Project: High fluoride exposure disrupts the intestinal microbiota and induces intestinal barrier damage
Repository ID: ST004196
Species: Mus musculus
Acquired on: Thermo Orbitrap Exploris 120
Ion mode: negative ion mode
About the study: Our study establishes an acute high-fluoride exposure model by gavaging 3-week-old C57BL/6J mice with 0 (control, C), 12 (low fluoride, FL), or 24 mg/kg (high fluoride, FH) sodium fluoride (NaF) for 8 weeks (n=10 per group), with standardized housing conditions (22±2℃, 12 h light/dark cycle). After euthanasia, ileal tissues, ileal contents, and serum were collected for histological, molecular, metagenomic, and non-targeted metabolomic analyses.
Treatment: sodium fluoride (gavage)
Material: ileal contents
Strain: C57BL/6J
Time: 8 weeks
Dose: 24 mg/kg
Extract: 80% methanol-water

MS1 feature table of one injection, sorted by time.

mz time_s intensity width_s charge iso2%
447.1864 171 6.6e5 4 1 -
227.1033 172 1.4e6 4 1 -
244.1298 172 6.3e5 4 1 -
164.8358 172 5.6e5 74 - -
229.1554 172 2.8e6 4 1 -
346.1611 174 7.2e5 3 1 -
389.0717 174 3.6e5 6 - -
160.8417 175 1.7e6 74 - -
162.8387 175 1.7e6 75 - -
75.0086 175 1.6e6 8 - -
341.0903 176 7.8e5 3 1 4
316.1508 176 6.6e5 3 1 -
799.3091 176 4.3e5 2 2 -
413.1552 176 4.0e5 3 1 -
302.1352 177 1.5e6 3 1 3
117.0555 179 3.0e6 3 1 -
279.0842 179 1.3e6 2 1 10
530.1507 179 6.8e5 3 1 8
144.0663 179 4.1e5 3 1 -
359.0974 179 1.8e6 2 1 3
227.1397 179 1.3e6 3 1 -
735.1878 180 5.7e5 4 1 11
330.1665 180 4.5e5 2 1 -
360.1403 180 5.0e5 3 1 -
251.1033 181 9.3e5 3 1 -
381.1395 181 5.7e5 2 1 -
956.2199 181 4.9e5 2 1 14
447.1136 181 2.0e6 3 1 4
176.0384 181 8.4e5 3 - -
359.0613 182 4.6e5 5 1 -
353.0983 182 4.1e5 2 1 -
472.1580 182 1.9e6 2 1 5
350.1348 182 3.7e5 2 1 -
278.1142 182 7.9e5 2 1 -
619.2475 182 5.0e5 3 1 -
562.2261 182 4.8e5 3 1 -
676.2686 182 4.4e5 3 1 -
505.2045 182 5.8e5 3 1 -
302.1352 183 1.4e6 3 1 -
573.1355 183 4.0e5 2 - -
702.3306 183 8.4e5 2 1 8
389.1206 183 5.6e5 2 1 -
415.0808 183 2.0e6 3 1 -
906.4316 183 4.6e5 4 1 14
245.1138 184 2.1e6 2 1 2
778.3728 184 1.9e6 3 1 10
322.1403 184 7.6e5 11 1 -
332.1246 184 7.3e5 3 1 -
415.1825 184 9.5e5 3 1 -
403.1237 184 5.1e5 2 1 -
445.1343 184 1.5e6 2 1 -
75.0086 185 1.5e6 2 - -
346.1611 185 4.1e5 3 1 -
219.0870 185 1.6e6 2 1 -
261.0069 185 9.7e5 6 1 -
507.0964 185 1.0e6 2 1 10
496.2039 185 1.0e6 3 1 -
227.1033 185 7.8e5 4 1 -
330.1663 185 6.3e5 2 1 -
552.0939 185 3.6e5 2 1 -
665.1804 186 1.7e6 2 1 15
429.1534 186 1.2e6 2 1 -
349.0119 186 1.2e6 3 1 9
271.0694 186 1.0e6 3 1 -
707.3357 186 7.4e5 2 1 -
611.2614 186 6.7e5 2 1 -
497.0676 186 4.9e5 3 1 40
710.1780 186 3.8e5 2 1 -
204.0795 186 3.8e5 2 - -
607.1870 186 1.2e6 2 1 -
239.0589 186 7.3e5 2 - -
161.0815 186 7.3e5 3 1 -
249.0875 186 5.3e5 2 1 -
227.1397 186 1.1e6 4 1 -
293.1501 186 7.5e5 2 1 -
351.1293 186 5.0e5 2 - -
647.2756 187 8.2e5 2 1 -
433.1389 187 4.3e5 3 1 -
691.3410 187 4.2e5 2 1 -
526.2133 187 3.7e5 2 1 -
313.0923 187 2.5e6 2 1 3
293.0777 187 8.4e5 3 1 -
402.1218 187 6.2e5 2 - -
315.0718 187 5.6e5 3 1 -
202.0718 187 4.4e5 2 - -
158.0819 187 1.6e6 3 1 -
235.1084 187 8.6e5 2 1 -
204.0299 187 5.1e5 3 - -
217.1078 187 3.7e5 3 - -
246.9913 188 1.2e6 6 1 6
321.0644 188 8.5e5 3 1 -
356.1454 188 4.8e5 2 - -
485.1868 188 4.6e5 2 1 -
265.1189 188 4.2e5 2 - -
310.0927 188 4.2e5 2 - -
87.0086 188 1.8e6 4 - -
284.1247 188 1.2e6 5 1 -
343.9621 188 8.0e5 3 1 38
230.9965 188 7.1e5 5 - -
188.9859 188 7.0e5 8 - -
404.0745 188 1.6e6 3 1 35
389.0716 188 1.0e6 3 1 7
431.0936 189 8.9e5 2 1 -
243.0506 189 4.5e5 2 - -
360.0930 189 4.3e5 2 1 -
614.2785 189 4.2e5 2 1 -
345.0753 189 5.5e5 2 1 -
718.3617 189 9.8e5 2 1 9
291.0982 189 4.5e5 2 1 -
406.1615 189 4.1e5 3 1 -
319.0960 189 3.7e5 3 - -
628.2347 189 7.2e5 1 1 -
645.3089 190 1.2e6 2 1 -
274.0386 190 7.5e5 3 1 -
87.0086 190 1.8e6 4 - -
241.1189 190 8.1e5 2 1 -
128.0350 190 7.5e5 3 - -
346.1611 190 7.0e5 2 1 -
281.1114 190 6.1e5 2 1 -
342.1299 190 5.8e5 4 1 -
322.1249 190 5.4e5 2 - -
342.1661 190 2.4e6 2 1 -
359.0536 190 5.8e5 2 1 -
293.1138 190 4.8e5 2 1 -
224.0560 191 2.9e6 2 - -
75.0086 191 1.5e6 3 - -
455.1760 191 9.6e5 2 1 -
539.2343 191 5.9e5 2 1 -
261.0875 191 1.4e6 2 1 -
395.1312 191 9.0e5 2 1 -
378.1662 191 4.8e5 2 - -
395.1549 191 2.4e6 2 1 -
232.0822 191 6.8e5 2 1 -
415.1599 191 4.4e5 2 1 -
458.1509 191 3.6e5 2 1 -
75.0086 192 1.4e6 1 - -
403.1599 192 7.9e5 2 1 -
351.1191 192 7.4e5 2 1 -
222.0768 192 5.2e5 3 - -
275.0225 192 4.3e5 3 - -
229.1553 192 1.2e6 2 1 -
506.1873 192 1.2e6 2 1 5
158.0819 192 9.5e5 3 1 -
479.1684 192 9.4e5 2 1 34
372.2131 192 8.3e5 2 1 -
162.8387 192 6.7e5 6 - -
232.1087 192 5.3e5 2 - -
243.1457 192 4.9e5 2 - -
401.1080 193 1.1e6 2 1 -
431.1551 193 9.9e5 2 1 -
293.0998 193 5.5e5 2 1 -
75.0086 193 1.5e6 3 - -
199.0608 193 3.8e5 2 - -
525.1607 193 3.7e5 2 - -
463.1487 193 1.1e6 2 1 -
655.3046 193 1.1e6 2 1 7
352.8919 193 5.8e5 3 1 30
563.1610 193 3.7e5 2 1 -
381.1150 194 2.7e6 2 1 9
299.0767 194 1.5e6 2 1 -
252.0872 194 1.1e6 2 1 -
387.0924 194 9.8e5 2 1 -
258.9913 194 8.1e5 5 1 -
427.0813 194 8.0e5 3 1 -
142.0507 194 6.0e5 3 - -
289.9793 194 5.9e5 4 1 -
350.8950 194 5.5e5 3 - -
148.0435 194 5.2e5 3 - -
189.0765 194 4.3e5 2 - -
351.1551 194 3.9e5 2 - -
315.9264 194 3.8e5 3 - -
253.0495 194 5.0e5 3 - -
359.0975 194 4.4e5 2 - -
395.1549 195 2.0e6 2 1 17
241.1077 195 1.2e6 2 1 -
227.1034 195 9.7e5 2 1 18
389.1809 195 5.3e5 2 1 -
181.0502 195 3.8e5 2 - -
360.1767 195 2.4e6 2 1 -
519.1436 195 1.3e6 3 1 9
188.0350 195 9.8e5 3 1 -
445.0980 195 4.1e5 2 1 -
451.2177 195 3.7e5 2 1 -
451.1356 195 1.0e6 2 1 -
160.8417 195 6.5e5 6 - -
459.1501 195 6.0e5 2 1 9
187.8606 195 3.9e5 6 - -
341.0871 195 4.3e5 2 1 -
431.0824 195 4.1e5 3 1 -
364.1605 195 3.7e5 2 1 -
425.0751 196 2.6e6 3 1 -
216.0874 196 9.7e5 2 1 -
261.1241 196 6.5e5 2 1 -
249.0798 196 5.3e5 4 1 9
409.1706 196 4.2e5 2 - -
682.3408 196 8.2e5 3 1 -
248.0594 196 6.5e5 2 1 -
255.0506 196 6.4e5 2 1 -
469.0897 196 5.2e5 2 1 36
496.1088 196 3.9e5 2 - -
